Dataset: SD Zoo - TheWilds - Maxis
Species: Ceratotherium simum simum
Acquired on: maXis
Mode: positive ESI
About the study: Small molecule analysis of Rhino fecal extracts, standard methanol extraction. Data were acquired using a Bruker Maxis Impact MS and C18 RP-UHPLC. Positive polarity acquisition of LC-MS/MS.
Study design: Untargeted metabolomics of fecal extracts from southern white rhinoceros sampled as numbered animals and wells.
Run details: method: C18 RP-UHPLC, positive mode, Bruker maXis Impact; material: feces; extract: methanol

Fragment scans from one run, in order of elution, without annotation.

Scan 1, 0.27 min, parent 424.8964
80.948:31 90.977:66 182.970:141 248.058:92 270.039:999 271.040:136 272.037:121 288.047:30 327.989:36 329.979:30

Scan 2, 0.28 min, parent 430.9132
80.948:141 82.949:31 90.980:30 126.089:55 138.902:53 160.986:46 164.931:51 182.972:145 188.068:30 196.865:67 206.048:36 226.078:30 244.873:38 248.057:773 249.058:66 250.053:69 256.816:37 270.038:999 271.042:120 272.038:109 286.018:34 288.040:34 304.018:30 327.984:100 329.977:69 385.953:30

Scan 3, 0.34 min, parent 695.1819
226.074:807 227.077:76 228.072:43 248.057:999 249.059:59 473.123:89 489.089:349 490.091:64 491.088:45

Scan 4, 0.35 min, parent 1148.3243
226.076:34 248.057:493 249.060:34 473.124:999 474.126:168 475.122:106 698.187:70

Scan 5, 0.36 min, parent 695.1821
226.075:999 227.078:98 228.073:50 248.057:664 249.059:42 473.124:45 489.089:491 490.092:89 491.087:61

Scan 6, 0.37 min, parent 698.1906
226.074:982 227.078:88 228.072:55 248.056:999 249.060:88 250.055:41 266.066:37 473.122:78 489.089:542 490.090:75 491.088:72

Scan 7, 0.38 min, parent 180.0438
86.976:107 97.970:134 102.091:218 113.964:170 116.967:108 119.920:70 123.081:76 124.010:69 130.086:999 130.969:55 131.973:74 134.944:144 141.961:57 142.017:167 148.977:57 151.018:55 152.951:128 154.938:68 155.941:86 157.990:70 170.962:123 171.968:69 176.950:82

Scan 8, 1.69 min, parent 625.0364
477.990:44 540.006:123 558.016:37 622.028:999 623.033:191

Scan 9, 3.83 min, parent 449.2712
124.078:38 149.021:49 449.271:999

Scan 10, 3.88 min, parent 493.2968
196.085:49 342.125:42 423.123:164 424.127:73 491.260:127 493.300:999

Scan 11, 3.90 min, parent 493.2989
133.085:84 419.933:44 423.125:72 491.254:56 493.300:999

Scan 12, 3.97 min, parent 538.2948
333.058:286 352.961:96 367.022:101 385.047:155 535.281:115 535.785:102 538.293:999

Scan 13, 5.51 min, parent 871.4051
123.042:55 137.059:106 197.080:44 269.138:56 437.193:999 438.197:289 439.198:48 453.168:291 454.172:155 455.167:100 455.232:48 456.169:34 457.206:130 458.204:45 459.220:103

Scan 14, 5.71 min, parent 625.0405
393.971:31 477.990:47 540.007:128 558.018:54 622.030:999 623.034:215

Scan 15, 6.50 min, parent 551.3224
80.950:110 89.063:185 123.040:97 133.089:147 141.025:91 177.110:97 197.083:110 237.108:158 253.100:89 279.123:90 307.159:92 325.162:85 375.185:88 419.198:96 419.231:123 451.232:165 495.263:93 549.317:194 549.650:120 551.326:999

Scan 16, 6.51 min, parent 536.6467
89.059:149 123.042:197 124.080:113 133.084:147 137.103:129 139.009:109 179.068:139 197.076:115 247.209:166 534.978:305 536.644:999

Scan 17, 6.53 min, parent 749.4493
89.060:48 133.087:65 137.059:18 144.076:14 165.090:13 166.090:14 175.097:11 177.116:23 178.117:10 188.103:11 247.203:33 248.213:11 283.175:11 291.229:18 295.149:18 369.193:12 371.161:14 407.202:15 706.389:16 746.438:16 746.943:14 749.448:999

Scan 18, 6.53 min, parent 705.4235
71.087:9 89.059:18 121.065:16 123.039:12 133.085:24 144.074:9 147.082:9 165.089:11 177.111:17 181.081:12 197.081:19 235.137:9 247.208:24 291.235:18 329.160:11 363.180:9 371.162:9 662.866:9 663.364:13 702.401:22 705.422:999

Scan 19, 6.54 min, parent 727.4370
89.059:25 123.042:14 124.083:17 133.086:48 144.078:14 146.092:10 147.083:13 149.097:16 165.096:15 177.106:16 195.097:10 223.095:9 247.208:22 267.115:11 274.070:12 291.229:13 371.166:18 421.186:8 451.220:11 724.490:9 725.327:8 725.400:10 727.435:999

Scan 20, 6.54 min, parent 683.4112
87.047:11 89.057:11 123.081:13 133.087:43 144.077:12 150.076:9 175.097:8 177.113:31 209.078:10 211.093:8 223.098:13 235.134:8 247.207:19 255.111:13 291.229:10 377.264:8 385.184:15 387.162:8 617.370:8 680.405:13 681.335:9 683.408:999

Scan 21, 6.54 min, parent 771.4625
89.058:42 123.042:26 133.087:31 177.112:34 181.081:32 223.097:26 237.111:39 247.203:40 371.174:26 705.423:39 769.392:26 771.462:999

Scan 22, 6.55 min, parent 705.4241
89.058:17 102.067:9 133.085:30 144.078:9 157.053:9 164.107:7 165.093:14 166.090:13 175.098:9 177.114:11 179.069:7 197.083:9 237.145:10 247.210:12 313.161:9 315.183:12 323.145:9 363.173:10 407.200:8 451.238:16 495.253:12 639.382:8 644.012:9 662.374:7 702.920:9 705.422:999

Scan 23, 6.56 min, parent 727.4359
87.045:17 89.060:16 97.068:14 121.064:17 133.085:37 137.054:19 153.094:13 165.090:15 177.113:15 181.086:22 237.118:13 255.127:16 407.207:15 661.400:20 669.891:15 725.897:15 727.437:999

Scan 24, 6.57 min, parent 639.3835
89.061:10 102.066:11 133.087:25 147.080:11 159.108:10 211.090:11 232.130:13 237.116:14 247.206:22 291.230:13 325.152:11 363.190:18 371.179:10 480.874:20 573.335:12 596.326:16 596.823:22 636.379:22 636.867:15 639.383:999

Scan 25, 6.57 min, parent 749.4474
85.101:37 102.066:42 123.042:84 133.086:50 291.229:37 313.168:38 683.421:71 706.407:46 749.449:999

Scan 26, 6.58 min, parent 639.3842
89.060:26 121.065:22 123.040:19 133.087:28 155.105:13 166.093:11 177.112:31 199.094:12 247.199:13 291.235:12 323.145:13 339.149:11 359.178:11 419.221:13 596.333:15 636.889:15 637.368:13 639.383:999

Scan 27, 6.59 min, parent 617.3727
125.992:43 133.086:50 144.077:25 165.093:24 177.112:24 248.981:18 267.943:27 269.936:23 285.956:20 289.940:31 290.009:18 290.934:19 292.914:24 295.153:22 309.952:25 329.164:16 331.952:66 339.157:27 351.961:42 353.955:53 371.967:18 391.978:26 393.973:128 395.965:32 413.978:60 415.973:74 455.986:112 457.982:33 475.998:115 477.992:187 478.983:16 540.007:517 558.018:145 574.325:18 615.372:21 617.369:999

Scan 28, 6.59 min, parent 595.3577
121.064:33 133.090:16 144.077:15 179.104:15 183.064:17 197.077:20 237.116:19 247.205:15 249.109:28 265.133:17 271.080:15 291.235:24 327.140:16 349.171:15 471.248:15 592.345:29 595.357:999

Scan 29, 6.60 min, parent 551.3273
89.063:37 91.056:39 95.087:39 108.089:34 121.062:52 123.042:72 133.086:35 147.083:32 193.083:50 235.134:43 247.211:45 548.821:33 551.331:999

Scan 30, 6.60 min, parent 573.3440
121.063:30 123.046:34 123.082:26 135.080:25 140.078:20 144.079:21 181.084:38 197.078:35 371.156:24 570.344:34 573.345:999
